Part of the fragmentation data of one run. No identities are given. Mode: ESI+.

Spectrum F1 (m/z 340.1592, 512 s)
strong (>30%): 163.075 191.068 209.081
medium (5-30%): 81.033 83.048 93.068 104.106 107.084 111.044 117.071 119.083 125.024 127.038 135.081 135.122 145.065 146.071 147.081 148.080 173.062 192.069 210.084
weak (<5%): 137.056 156.097 164.076 173.121 263.118 304.712

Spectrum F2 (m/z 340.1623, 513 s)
strong (>30%): 83.048 191.072 209.078
medium (5-30%): 107.085 111.046 117.068 119.084 125.023 135.077 137.098 145.063 147.081 147.114 163.076 164.081 173.058 192.071 210.083
weak (<5%): 81.029 84.053 91.058 127.037 148.086 150.114 157.094 165.091

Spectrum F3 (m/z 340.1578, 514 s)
strong (>30%): 83.048 125.024 191.070 209.079
medium (5-30%): 111.043 117.066 119.085 127.040 135.081 145.067 147.079 163.074 164.076 173.058 192.073 210.083
weak (<5%): 81.029 93.080 104.106 105.076 107.085 129.064 147.138 157.084 174.082 209.172 227.088 291.114

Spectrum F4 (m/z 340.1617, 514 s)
strong (>30%): 83.048 191.069 209.080
medium (5-30%): 105.070 111.044 119.084 125.022 135.079 145.065 147.080 163.077 173.054 192.071 210.080
weak (<5%): 83.014 84.049 117.073 118.073 127.036 137.090 146.074 147.143 165.093 177.056 181.086 190.064 203.136 211.079

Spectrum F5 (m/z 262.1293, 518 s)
strong (>30%): 83.048 124.076 139.096
medium (5-30%): 77.039 79.052 81.033 91.054 92.064 96.079 105.066 107.090 110.094 111.064 112.076 119.086 122.095 125.077 132.079 133.062 140.102 143.083 145.096 147.078 149.101 160.070 178.081 217.120 220.134

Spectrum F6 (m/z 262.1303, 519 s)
strong (>30%): 124.075 139.099
medium (5-30%): 77.039 79.052 81.030 83.048 96.083 105.068 112.078 125.078 125.096 133.059 138.088 147.079 151.078 178.085 220.135
weak (<5%): 91.055 107.084 111.064 119.078 120.087 123.042 134.090 167.103 171.110 202.099 234.153

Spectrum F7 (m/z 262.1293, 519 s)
strong (>30%): 124.075 139.098
medium (5-30%): 77.039 79.054 83.049 91.055 96.081 105.069 107.085 112.074 125.077 138.090 147.076 151.073 178.085 220.132
weak (<5%): 93.068 110.094 111.066 119.095 121.065 122.073 129.069 132.083 135.076 140.103 150.086 217.122

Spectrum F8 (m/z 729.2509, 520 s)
strong (>30%): 207.065
medium (5-30%): 175.043 208.076 219.103 341.196 369.118 370.120
weak (<5%): 189.111 351.180 426.178 444.174

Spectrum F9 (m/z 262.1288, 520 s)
strong (>30%): 124.075 139.098
medium (5-30%): 79.054 83.049 96.080 105.070 111.067 112.073 125.077 132.081 140.106 178.086 220.132
weak (<5%): 69.069 77.036 91.056 107.086 108.054 110.057 110.099 119.085 123.045 133.066 134.093 138.096 151.072 160.078 234.146

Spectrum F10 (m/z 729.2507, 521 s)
strong (>30%): 207.065
medium (5-30%): 208.074 219.103 220.100 369.116 370.115
weak (<5%): 325.156 425.184 635.226

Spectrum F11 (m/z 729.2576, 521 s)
strong (>30%): 207.064
medium (5-30%): 208.066 219.101 369.121 370.122
weak (<5%): 175.044 207.186 209.068 220.099 225.072 226.071 355.104 381.059 425.154 665.849

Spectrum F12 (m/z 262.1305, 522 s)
strong (>30%): 124.075 139.099
medium (5-30%): 79.055 83.050 96.080 105.068 111.067 112.075 125.078 138.089 140.103 151.076 220.137
weak (<5%): 67.052 77.037 91.054 93.069 94.072 106.037 107.051 107.082 110.058 117.065 122.089 133.062 152.100 178.084 234.153

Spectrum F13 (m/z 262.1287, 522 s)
strong (>30%): 124.075 139.099
medium (5-30%): 67.055 79.054 83.048 96.081 105.069 107.083 112.076 125.079 138.089 140.101 178.086 220.135
weak (<5%): 77.038 81.030 91.057 95.050 95.083 110.098 111.064 119.086 122.072 122.092 133.064 149.093 151.075 234.149

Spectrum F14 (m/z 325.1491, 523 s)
strong (>30%): 83.049
medium (5-30%): 109.071 147.077 163.082 167.068 191.099 245.116
weak (<5%): 67.053 93.072 107.102 117.064 119.090 145.063 165.096 209.080 239.984

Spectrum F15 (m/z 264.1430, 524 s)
strong (>30%): 83.048 124.075 139.097
medium (5-30%): 69.031 79.052 81.031 81.069 91.054 95.085 96.082 105.072 107.086 109.032 111.047 111.063 112.074 120.083 125.080 135.084 138.094 140.104 149.096 151.076 163.075 178.086 180.098 220.133 222.149

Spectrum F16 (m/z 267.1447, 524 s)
strong (>30%): 81.031 83.048
medium (5-30%): 84.054 91.055 92.061 93.070 95.082 99.083 103.056 105.067 107.084 109.100 117.072 119.085 121.062 125.095 127.039 135.080 145.106 147.075 149.091 151.075 165.086 232.169 250.173
weak (<5%): 149.134 152.106 192.167

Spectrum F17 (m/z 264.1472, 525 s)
strong (>30%): 81.034 83.048 124.076 139.099 162.089 180.101
medium (5-30%): 79.054 81.066 91.053 93.068 95.048 96.095 97.028 105.070 107.085 110.058 112.073 119.087 121.064 125.083 127.038 134.097 135.078 140.103 149.093 150.092 163.070 181.102

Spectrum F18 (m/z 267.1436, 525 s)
strong (>30%): 83.049
medium (5-30%): 69.072 71.050 77.039 79.054 81.032 81.069 83.086 84.051 93.068 95.087 99.082 105.068 107.083 108.096 109.099 113.060 119.085 122.065 127.036 133.063 149.094 151.078 164.110
weak (<5%): 67.055 85.065 105.096 145.064

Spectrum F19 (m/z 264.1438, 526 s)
strong (>30%): 81.033 83.048 124.074 180.101
medium (5-30%): 67.054 79.054 81.068 93.070 95.059 97.030 105.069 107.086 119.084 121.064 123.042 125.094 127.042 133.062 134.094 135.080 139.102 140.106 147.074 149.095 162.088 163.091 181.103 222.152

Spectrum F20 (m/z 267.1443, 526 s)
strong (>30%): 83.049
medium (5-30%): 71.049 79.053 81.035 81.071 84.052 85.065 95.086 99.079 105.069 107.086 109.100 113.061 119.084 123.080 133.066 151.074
weak (<5%): 80.062 91.053 93.071 97.030 106.076 125.015 125.098 149.092 150.111 164.112 165.085

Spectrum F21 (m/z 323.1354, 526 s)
strong (>30%): 83.048
medium (5-30%): 81.035 105.070 127.039 137.092 149.094 161.058 171.141 245.117 246.145
weak (<5%): 82.037 103.054 107.047 107.084 110.055 111.049 117.074 121.064 131.084 133.097 137.068 141.081 143.106 163.071 184.079 191.071 197.101 245.211

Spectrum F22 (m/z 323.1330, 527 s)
strong (>30%): 83.048
medium (5-30%): 81.034 127.038 137.097 149.098 167.067 245.115
weak (<5%): 84.052 105.071 109.100 111.042 119.086 141.125 147.078 149.064 151.089 165.093 199.114 200.106 209.095 209.133 215.109 246.113

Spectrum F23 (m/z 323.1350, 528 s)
strong (>30%): 83.048
medium (5-30%): 81.032 84.052 105.066 107.084 127.037 137.096 149.099 189.067 191.065 245.116
weak (<5%): 95.049 109.102 119.085 123.080 133.066 145.069 151.080 159.113 163.064 167.072 187.142 196.082 218.135 225.097 226.156 227.136

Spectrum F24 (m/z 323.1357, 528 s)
strong (>30%): 81.033 83.048
medium (5-30%): 67.055 84.052 93.071 109.099 127.040 137.093 149.100 161.058 163.079 165.089 245.119
weak (<5%): 95.046 95.086 105.067 111.046 153.048 167.069 246.115

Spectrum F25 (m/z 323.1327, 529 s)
strong (>30%): 83.048
medium (5-30%): 81.034 84.052 95.085 107.088 109.104 127.047 137.095 145.068 163.074 171.127 187.114 245.123 246.120
weak (<5%): 93.069 138.097 156.081 165.086 173.106

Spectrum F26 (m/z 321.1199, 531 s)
strong (>30%): 83.049
medium (5-30%): 81.033 83.020 84.053 105.066 131.080 133.062 135.079 137.108 145.104 149.095 172.097 215.100 233.112 245.101

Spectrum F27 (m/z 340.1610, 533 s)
strong (>30%): 83.049
medium (5-30%): 81.032 84.052 93.074 119.096 119.121 137.094 147.076 163.074 164.076 177.057 181.093 191.067 209.078
weak (<5%): 69.068 125.035

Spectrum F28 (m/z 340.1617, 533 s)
strong (>30%): 83.048
medium (5-30%): 69.033 84.052 119.086 135.077 147.077 181.082 191.069 209.079
weak (<5%): 69.053 91.054 107.086 111.072 118.069 126.027 137.053 145.061 151.067 163.089 201.099 261.121

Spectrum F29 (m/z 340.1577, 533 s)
strong (>30%): 83.049
medium (5-30%): 119.085 163.074 181.084 191.073 209.080
weak (<5%): 84.055 111.043 117.067 127.042 135.075 135.138 145.070 147.077 149.056 161.063 165.090 173.116 210.089 263.234

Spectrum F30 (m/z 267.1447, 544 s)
strong (>30%): 81.033
medium (5-30%): 57.074 67.052 69.069 82.036 83.054 85.065 95.064 105.067 107.083 109.026 119.087 127.036 147.083 151.109 205.115
weak (<5%): 81.069 91.051 167.078 209.058

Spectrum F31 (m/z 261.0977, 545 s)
strong (>30%): 105.070 133.067 147.042 149.059 175.039 205.049
medium (5-30%): 77.039 83.049 91.057 93.070 95.084 97.026 107.083 109.027 119.085 121.067 123.079 129.071 131.053 135.073 137.027 141.068 143.081 156.092 159.118 171.114 177.054 182.068

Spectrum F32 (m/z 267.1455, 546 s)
strong (>30%): 81.033
medium (5-30%): 71.008 79.053 81.069 82.034 83.048 85.066 91.054 93.071 109.028 109.065 109.098 109.129 119.084 120.089 127.042 147.082 151.110 157.109 167.068 198.111 244.947
weak (<5%): 105.075 211.141

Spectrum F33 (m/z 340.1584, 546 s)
strong (>30%): 191.069 209.080
medium (5-30%): 81.032 83.048 91.051 111.043 117.068 119.084 125.025 127.037 135.084 145.063 147.080 163.077 210.090
weak (<5%): 93.072 105.069 107.083 121.063 135.118 146.067 148.083 149.063 164.075 165.091 173.058 192.077 227.090

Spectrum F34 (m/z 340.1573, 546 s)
strong (>30%): 145.065 191.071 209.079
medium (5-30%): 83.049 111.041 119.086 125.021 127.038 132.056 135.083 147.080 163.076 210.083
weak (<5%): 93.073 105.069 107.083 117.070 120.087 121.063 145.025 146.065 148.080 164.088 177.048 181.085 192.077 227.090 243.107

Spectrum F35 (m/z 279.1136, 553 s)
strong (>30%): 83.048
medium (5-30%): 91.052 95.087 105.068 121.062 133.060 133.098 149.091 179.070 180.074
weak (<5%): 147.079

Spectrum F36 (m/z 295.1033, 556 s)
strong (>30%): 105.070 121.064 149.061 195.065
medium (5-30%): 79.051 83.018 83.049 91.052 93.069 95.045 103.054 106.073 131.048 133.064 150.061 167.101 177.060 196.068 248.053
weak (<5%): 95.010 107.076 121.024 139.040 153.059 162.102

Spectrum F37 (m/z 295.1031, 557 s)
strong (>30%): 93.069 105.070 121.066 149.059 195.065
medium (5-30%): 77.038 83.012 91.056 103.054 106.072 121.029 131.048 133.065 139.040 159.044 177.052 196.066
weak (<5%): 69.036 79.054 83.046 95.047 107.049 122.063 131.098 132.057 150.065 162.103 195.185

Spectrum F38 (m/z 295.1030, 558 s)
strong (>30%): 105.070 121.065 195.065
medium (5-30%): 79.054 91.054 93.070 103.054 106.070 107.049 131.048 133.065 139.040 149.061 150.061 159.043 177.056 196.067
weak (<5%): 68.994 77.039 83.012 95.013 95.081 97.025 105.042 109.025 121.026 134.072

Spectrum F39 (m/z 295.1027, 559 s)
strong (>30%): 105.070 121.064 149.059 195.064
medium (5-30%): 79.054 91.054 93.070 103.053 106.072 121.029 131.048 133.064 139.040 159.042 177.058 196.068
weak (<5%): 68.995 77.039 83.016 83.044 94.072 97.030 107.049 122.066 150.063 160.048 197.073

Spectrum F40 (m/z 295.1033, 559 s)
strong (>30%): 105.070 121.064 195.063
medium (5-30%): 79.054 91.054 93.070 103.056 131.050 133.065 139.037 149.059 159.046 177.053 196.069
weak (<5%): 77.040 94.071 97.029 106.072 107.051 111.046 121.025 122.067 132.049 150.062

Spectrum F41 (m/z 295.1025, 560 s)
strong (>30%): 105.069 121.064 195.065
medium (5-30%): 77.038 83.013 91.054 93.070 94.072 103.054 107.049 131.049 133.063 139.039 149.060 159.042 177.053 196.070
weak (<5%): 71.012 79.055 95.081 106.071 111.037 122.070 132.055 150.064 159.080 160.045 197.077

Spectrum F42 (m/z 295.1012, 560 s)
strong (>30%): 105.070 121.065 149.060 195.065
medium (5-30%): 79.056 91.055 93.070 103.053 106.073 121.025 131.049 133.064 139.040 159.044 177.052 196.067
weak (<5%): 67.055 83.009 83.048 92.060 94.081 95.058 97.032 107.048 111.045 147.045 150.064 151.084

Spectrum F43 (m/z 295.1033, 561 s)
strong (>30%): 105.070 121.065 149.058 195.065
medium (5-30%): 79.052 83.015 83.047 93.069 103.053 106.072 121.027 122.070 131.047 133.062 159.044 177.056 196.070
weak (<5%): 68.995 77.036 80.058 91.056 97.025 107.048 139.038 139.118 150.062 175.104 213.073

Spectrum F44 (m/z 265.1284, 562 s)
strong (>30%): 81.033 83.048
medium (5-30%): 79.053 84.052 91.052 93.070 95.085 97.025 109.067 111.045 125.054 127.044 133.064 135.078 142.083 147.088 147.112 148.083 149.094 159.074 161.061 191.079 220.118
weak (<5%): 99.045 111.096 119.083

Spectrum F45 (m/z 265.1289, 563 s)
strong (>30%): 83.049
medium (5-30%): 67.053 81.032 81.067 84.051 93.071 95.046 97.028 105.069 107.085 111.047 121.102 127.038 145.063 147.079 149.093 150.097 161.058
weak (<5%): 85.035 95.085 108.091 117.065 119.087 121.062 123.030 123.080 129.065 205.111

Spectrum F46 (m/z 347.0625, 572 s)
strong (>30%): 153.015 153.040 286.054 287.053 314.043 315.066 317.084 332.048
medium (5-30%): 139.039 161.146 165.022 181.049 207.069 258.058 258.095 259.045 269.051 291.081 304.050 305.048 319.073 331.042 332.113

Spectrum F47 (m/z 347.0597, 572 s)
strong (>30%): 83.045 139.040 153.019 153.055 165.014 259.057 269.055 269.103 272.028 286.047 287.053 291.086 313.040 315.046 317.063 318.069 331.040 332.056 332.218 333.073
medium (5-30%): 163.036 235.171 271.048 287.149 313.169 316.052 319.067

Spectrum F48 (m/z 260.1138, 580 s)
strong (>30%): 83.048 110.058 176.070
medium (5-30%): 77.036 79.053 91.056 95.052 105.070 108.081 130.065 131.078 132.081 133.065 136.072 137.080 138.091 149.057 156.093 158.061 159.061 160.073 176.103 177.078 199.105 200.105 214.131 218.117 232.130

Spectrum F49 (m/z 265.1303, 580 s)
strong (>30%): 83.048
medium (5-30%): 79.055 81.031 84.054 91.053 93.070 95.049 105.066 107.047 111.042 117.067 125.056 136.095 149.058 167.071 168.084 207.196

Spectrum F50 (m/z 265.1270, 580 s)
strong (>30%): 83.049
medium (5-30%): 79.054 81.067 93.067 107.048 121.065 125.061 149.060 157.107 167.066
weak (<5%): 80.056 84.058 107.083 119.084 129.094 149.102 173.054 249.107

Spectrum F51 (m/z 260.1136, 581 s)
strong (>30%): 83.049 110.060 176.071 218.116
medium (5-30%): 77.037 79.054 92.048 93.070 103.053 105.069 108.081 109.088 120.044 120.080 130.064 131.078 132.081 137.083 148.074 158.059 160.075 172.110 173.113 176.099 178.089 200.106 214.121 232.131

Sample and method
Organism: Eremophila occidens
Acquired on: micrOTOF-Q II
Run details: phylogenetic clade: h10; material: leaf extract; setting: eremean
Data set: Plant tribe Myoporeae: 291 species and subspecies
